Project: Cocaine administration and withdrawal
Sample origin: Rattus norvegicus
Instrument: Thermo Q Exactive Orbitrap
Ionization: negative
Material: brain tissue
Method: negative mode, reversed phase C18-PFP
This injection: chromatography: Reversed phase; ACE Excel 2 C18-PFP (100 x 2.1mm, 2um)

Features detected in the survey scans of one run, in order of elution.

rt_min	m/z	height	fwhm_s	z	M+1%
6.14	642.6	3.0e4	9	1	53
6.14	818.4	2.0e4	6	-	-
6.14	906.2	1.8e4	12	-	-
6.14	926.7	1.7e4	11	-	-
6.14	129.0	1.6e4	9	-	-
6.14	856.5	1.5e4	3	-	-
6.14	644.7	1.5e4	9	-	-
6.14	960.3	1.3e4	4	-	-
6.14	776.5	1.3e4	5	-	-
6.14	823.8	1.1e4	6	-	-
6.14	630.6	1.1e4	7	-	-
6.14	982.9	8.5e3	2	-	-
6.14	752.6	7.8e3	16	-	-
6.14	955.6	7.3e3	4	-	-
6.14	159.1	7.0e3	4	-	-
6.14	979.6	5.6e3	2	-	-
6.15	903.9	1.6e4	7	-	-
6.15	372.8	1.4e4	2	-	-
6.15	443.4	1.3e4	3	-	-
6.15	584.2	1.0e4	3	-	-
6.15	638.0	9.4e3	11	-	-
6.15	437.5	7.1e3	5	-	-
6.16	872.8	4.8e4	5	-	-
6.16	830.2	2.6e4	8	-	-
6.16	915.9	1.8e4	6	-	-
6.16	776.8	1.6e4	4	-	-
6.16	947.1	1.6e4	3	-	-
6.16	845.1	1.4e4	9	-	-
6.16	686.5	1.2e4	4	-	-
6.16	629.6	8.8e3	4	-	-
6.16	758.4	8.3e3	6	-	-
6.16	601.1	7.4e3	7	-	-
6.16	371.9	7.0e3	4	-	-
6.16	705.6	6.7e3	9	-	-
6.16	257.3	5.6e3	13	-	-
6.17	810.3	2.8e4	10	-	-
6.17	937.2	2.1e4	3	-	-
6.17	916.9	2.0e4	8	1	73
6.17	902.5	1.6e4	8	-	-
6.17	465.4	1.6e4	6	-	-
6.17	653.4	1.4e4	3	-	-
6.17	676.9	1.2e4	3	-	-
6.17	988.8	1.1e4	4	1	69
6.17	977.7	1.0e4	6	-	-
6.17	697.3	9.0e3	2	-	-
6.17	617.4	8.8e3	7	-	-
6.17	123.0	6.8e3	8	-	-
6.17	711.5	6.1e3	7	-	-
6.17	878.0	2.4e4	6	1	63
6.17	906.6	1.4e4	7	-	-
6.17	896.8	1.1e4	5	-	-
6.17	943.9	1.0e4	4	-	-
6.17	583.7	9.8e3	3	-	-
6.17	988.4	9.3e3	4	-	-
6.17	300.4	9.2e3	4	-	-
6.17	976.5	8.5e3	4	-	-
6.17	308.6	8.1e3	2	-	-
6.17	941.8	7.9e3	7	-	-
6.17	932.3	7.1e3	11	-	-
6.17	669.5	5.9e3	10	-	-
6.18	324.4	5.3e4	3	-	-
6.18	892.2	3.6e4	7	1	40
6.18	423.6	2.4e4	5	-	-
6.18	888.8	1.9e4	10	-	-
6.18	882.0	1.1e4	3	-	-
6.18	671.4	8.9e3	4	-	-
6.18	421.0	7.3e3	3	-	-
6.18	798.2	7.3e3	10	-	-
6.18	187.0	6.8e3	5	-	-
6.18	851.5	6.6e3	10	-	-
6.18	579.4	6.0e3	4	-	-
6.18	231.2	5.9e3	3	-	-
6.19	287.3	4.1e4	2	1	16
6.19	891.9	3.6e4	4	-	-
6.19	422.1	2.9e4	3	-	-
6.19	812.2	2.8e4	5	-	-
6.19	325.4	2.1e4	2	-	-
6.19	714.5	2.0e4	7	-	-
6.19	809.2	1.8e4	7	-	-
6.19	319.3	1.5e4	3	1	27
6.19	795.2	1.5e4	6	-	-
6.19	814.6	1.4e4	5	1	82
6.19	533.7	1.1e4	3	-	-
6.19	707.8	7.3e3	4	-	-
6.19	503.5	6.7e3	6	-	-
6.19	417.3	4.1e4	2	-	-
6.19	774.5	2.5e4	13	-	-
6.19	845.4	2.0e4	7	-	-
6.19	561.6	1.8e4	5	-	-
6.19	751.6	1.8e4	8	-	-
6.19	844.2	1.6e4	12	-	-
6.19	392.6	1.5e4	4	-	-
6.19	829.5	1.4e4	3	-	-
6.19	370.5	1.3e4	3	-	-
6.19	748.5	1.2e4	5	-	-
6.19	619.7	9.7e3	4	-	-
6.19	731.2	8.4e3	3	-	-
6.19	961.5	7.3e3	2	-	-
6.19	780.3	6.9e3	4	-	-
6.20	716.6	3.8e4	9	-	-
6.20	369.5	3.0e4	3	-	-
6.20	553.4	2.2e4	3	1	36
6.20	938.3	1.2e4	7	-	-
6.20	730.5	1.0e4	5	-	-
6.20	767.6	9.5e3	9	1	49
6.20	732.6	8.8e3	8	-	-
6.20	580.6	8.8e3	4	-	-
6.20	945.5	7.2e3	7	-	-
6.20	597.5	7.2e3	5	-	-
6.20	382.5	6.8e3	3	-	-
6.20	595.4	5.9e3	10	-	-
6.21	634.3	4.3e4	11	-	-
6.21	914.5	3.3e4	3	1	69
6.21	924.9	2.9e4	3	-	-
6.21	917.3	2.1e4	8	-	-
6.21	896.0	1.8e4	5	-	-
6.21	867.2	1.4e4	5	-	-
6.21	847.9	1.3e4	3	-	-
6.21	721.6	1.0e4	5	1	62
6.21	909.9	1.0e4	3	-	-
6.21	582.3	6.1e3	3	-	-
6.22	794.2	4.9e4	7	-	-
6.22	878.4	1.8e4	1	-	-
6.22	425.3	1.5e4	3	-	-
6.22	728.8	1.3e4	10	1	69
6.22	931.2	1.1e4	12	-	-
6.22	887.4	1.1e4	4	-	-
6.22	903.8	1.0e4	4	-	-
6.22	679.1	8.8e3	3	-	-
6.22	278.3	6.6e3	8	-	-
6.23	750.6	4.0e4	11	-	-
6.23	536.6	3.9e4	4	1	45
6.23	813.6	2.0e4	4	-	-
6.23	441.3	1.9e4	3	1	29
6.23	857.2	1.6e4	4	1	43
6.23	891.4	1.6e4	6	-	-
6.23	907.1	1.3e4	8	1	70
6.23	825.6	1.3e4	4	-	-
6.23	859.3	1.2e4	5	-	-
6.23	822.5	1.0e4	5	-	-
6.23	976.0	9.8e3	3	-	-
6.23	971.8	9.5e3	3	1	70
6.23	966.0	8.9e3	4	-	-
6.23	946.0	8.8e3	4	-	-
6.23	667.6	6.2e3	4	-	-
6.23	606.9	5.9e3	3	-	-
6.23	861.6	3.2e4	4	-	-
6.23	842.3	2.8e4	10	1	58
6.23	889.7	1.9e4	5	-	-
6.23	835.1	1.7e4	5	1	33
6.23	866.2	1.6e4	7	1	62
6.23	633.9	1.6e4	4	-	-
6.23	859.8	1.6e4	5	-	-
6.23	905.7	1.5e4	9	-	-
6.23	849.9	1.4e4	8	1	62
6.23	872.2	1.2e4	2	-	-
6.23	888.6	1.2e4	3	-	-
6.23	980.2	1.1e4	6	-	-
6.23	927.9	9.0e3	5	-	-
6.23	880.5	8.6e3	3	-	-
6.23	656.4	8.4e3	5	-	-
6.23	685.3	6.2e3	3	-	-
6.23	672.7	5.9e3	9	-	-
6.24	766.5	2.3e4	10	-	-
6.24	800.1	2.3e4	8	-	-
6.24	712.5	1.8e4	2	1	62
6.24	939.4	1.7e4	6	-	-
6.24	776.6	1.5e4	3	1	79
6.24	814.2	1.3e4	4	1	66
6.24	824.4	1.3e4	5	-	-
6.24	397.1	1.1e4	4	-	-
6.24	965.4	9.1e3	2	-	-
6.24	796.1	8.8e3	4	-	-
6.24	911.3	8.5e3	3	-	-
6.24	683.9	7.5e3	3	-	-
6.24	949.1	7.5e3	5	-	-
6.24	941.3	6.4e3	8	-	-
6.24	934.2	6.3e3	4	-	-
6.24	942.6	6.2e3	3	-	-
6.25	876.8	4.7e4	7	1	45
6.25	897.9	3.4e4	5	1	53
6.25	897.2	2.7e4	2	-	-
6.25	939.0	2.6e4	4	-	-
6.25	894.5	2.4e4	3	-	-
6.25	916.4	2.1e4	12	-	-
6.25	354.3	2.0e4	3	-	-
6.25	880.0	1.8e4	3	-	-
6.25	328.4	1.4e4	4	-	-
6.25	868.2	1.2e4	4	-	-
6.25	855.4	1.2e4	5	-	-
6.25	949.7	1.1e4	5	-	-
6.25	960.7	1.0e4	3	-	-
6.25	982.9	9.9e3	4	-	-
6.25	959.2	9.2e3	5	-	-
6.25	884.4	9.0e3	7	-	-
6.25	994.0	8.3e3	4	-	-
6.25	853.6	8.2e3	5	-	-
6.25	620.0	7.6e3	1	-	-
6.25	973.1	7.2e3	6	-	-
6.25	902.3	7.0e3	3	-	-
6.25	727.8	6.0e3	5	-	-
6.26	339.4	3.6e4	3	1	26
6.26	372.8	3.4e4	3	-	-
6.26	981.5	2.9e4	3	1	55
6.26	398.1	2.8e4	4	-	-
6.26	978.9	1.3e4	2	-	-
6.26	951.2	1.2e4	2	-	-
6.26	995.9	1.0e4	2	-	-
6.26	958.4	9.4e3	4	-	-
6.26	940.7	9.3e3	2	-	-
6.26	687.6	9.2e3	3	-	-
6.26	968.9	8.8e3	3	1	70
6.26	974.1	8.0e3	4	1	94
6.26	850.5	7.6e3	1	-	-
6.26	966.8	7.4e3	7	-	-
6.26	921.6	6.1e3	6	-	-
6.26	709.1	5.9e3	4	-	-
6.26	221.0	5.8e3	4	-	-
6.26	184.9	2.0e4	7	-	-
6.26	975.7	1.1e4	4	1	51
6.26	930.6	9.0e3	4	-	-
6.26	498.4	8.3e3	3	-	-
6.26	946.5	6.9e3	8	-	-
6.26	367.1	6.5e3	5	-	-
6.26	985.5	6.4e3	2	1	75
6.27	440.7	2.8e4	5	1	11
6.27	370.8	1.5e4	6	-	-
6.27	144.9	1.1e4	9	-	-
6.27	951.7	8.2e3	4	-	-
6.27	962.8	6.0e3	2	-	-
6.28	400.9	4.8e4	5	-	-
6.28	484.7	2.8e4	4	1	10
6.28	334.7	2.1e4	5	-	-
6.28	824.7	2.0e4	2	-	-
6.28	506.9	1.6e4	4	-	-
6.28	167.0	1.2e4	8	1	10
6.28	612.9	1.1e4	5	-	-
6.28	286.9	1.0e4	4	-	-
6.28	264.8	8.9e3	4	-	-
6.28	454.6	8.3e3	3	-	-
6.28	367.8	7.7e3	3	-	-
6.28	348.8	7.2e3	4	-	-
6.29	272.8	1.8e4	7	-	-
6.29	250.8	1.7e4	7	-	-
6.29	347.9	1.2e4	3	-	-
6.29	431.7	8.2e3	3	-	-
6.29	389.8	7.4e3	3	-	-
6.29	590.6	7.2e3	6	-	-
6.29	206.7	5.7e3	5	-	-
6.29	189.0	1.3e4	7	-	-
6.29	436.9	7.9e3	6	1	45
6.29	295.0	7.0e3	9	-	-
6.30	356.8	2.4e4	6	-	-
6.30	101.0	1.4e4	9	-	-
6.31	228.9	1.3e4	7	-	-
6.31	416.9	5.8e3	8	-	-
6.32	522.3	8.9e3	7	-	-
6.35	350.7	5.8e3	7	-	-
6.37	267.0	5.8e3	6	-	-
6.96	734.4	1.3e4	3	-	-
